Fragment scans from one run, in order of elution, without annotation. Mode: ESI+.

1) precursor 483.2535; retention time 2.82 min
145.0671	100
131.0495	62
229.1361	56
231.1510	54
133.0646	51
211.1230	51
147.0835	42
187.1201	36
143.0512	33
321.1925	32
159.0847	30
213.1404	28
119.0473	27
129.0347	25

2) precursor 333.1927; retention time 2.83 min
109.0611	100
135.0449	42
163.0443	14
107.0455	9
110.0649	6
117.0317	5
131.0509	5
105.0291	4
83.0411	4
91.0104	4
137.0610	4
136.0492	3
127.0744	3
119.0464	3

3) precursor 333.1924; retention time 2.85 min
109.0612	100
135.0449	49
163.0445	17
107.0452	11
110.0652	9
105.0287	6
127.0741	5
137.0608	4
119.0473	4
117.0303	4
91.0103	4
136.0489	3
133.0666	3

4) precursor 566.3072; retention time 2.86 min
184.0451	100
104.0660	20
566.3079	20
185.0493	6
534.2794	5
86.0511	5
124.9620	4
548.2931	3

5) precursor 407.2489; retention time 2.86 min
407.2494	100
145.0673	80
157.0689	75
143.0514	72
169.0711	62
119.0480	59
105.0292	54
151.0430	52
171.0873	50
159.0860	46
199.0855	45
126.9952	45
131.0492	42
181.0736	41

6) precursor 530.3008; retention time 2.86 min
184.0450	100
102.0131	50
141.0135	21
530.3028	14
228.0562	11
185.0107	10
170.0445	8
104.0657	8
527.2706	7
128.0026	7
486.3115	7
185.0498	7
124.9624	7
155.0333	6

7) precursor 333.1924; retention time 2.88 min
109.0612	100
135.0450	37
163.0445	17
107.0451	12
110.0643	6
127.0751	5
105.0286	5
117.0313	4
136.0488	4
161.0650	3
133.0660	3
81.0245	3

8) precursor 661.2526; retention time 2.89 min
619.2399	100
620.2433	50
661.2517	29
621.2424	25
559.2174	18
587.2120	10
560.2184	9
622.2446	6
588.2142	5
561.2175	4
659.2399	4
629.2245	4

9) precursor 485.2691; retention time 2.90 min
231.1525	100
184.0456	68
213.1392	61
147.0834	60
133.0656	48
189.1361	38
171.0864	33
203.1542	31
157.0688	25
323.2065	24
105.0298	22
145.0672	22
119.0469	21
121.0632	20

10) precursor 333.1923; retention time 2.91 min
109.0612	100
135.0450	42
163.0447	17
107.0451	9
110.0642	8
127.0752	4
137.0606	4
91.0105	4
136.0489	3
105.0293	3
133.0652	3
117.0312	3

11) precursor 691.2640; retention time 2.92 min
691.2639	100
660.2444	12
355.1765	11
356.1789	10
673.2541	7
661.2469	6
659.2368	6
601.2267	5
600.2208	4
513.1722	4
674.2579	3
662.2448	2
514.1782	2
602.2319	2

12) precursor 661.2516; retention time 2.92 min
619.2415	100
620.2429	46
659.2362	28
621.2427	25
661.2505	25
559.2181	21
184.0459	12
587.2061	10
588.2164	9
560.2184	8
355.1725	8
628.2198	6
646.2303	5
629.2261	4

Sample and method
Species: Pseudo-nitzschia multistriata
Instrument: impact HD
Study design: and exo-metabolomes of different Pseudo-nitzschia multistriata diatom strains were profiled by LC-MS/MS. Cell pellets (endometabolome) and culture medium extracts (exometabolome) from many strains were analysed, together with medium blanks and QC runs.
Material: cells (endometabolome)
Data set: Pseudo-nitzschia multistriata
Keywords: Pseudo-nitzschia, Natural Products, Endometabolome, Exometabolome
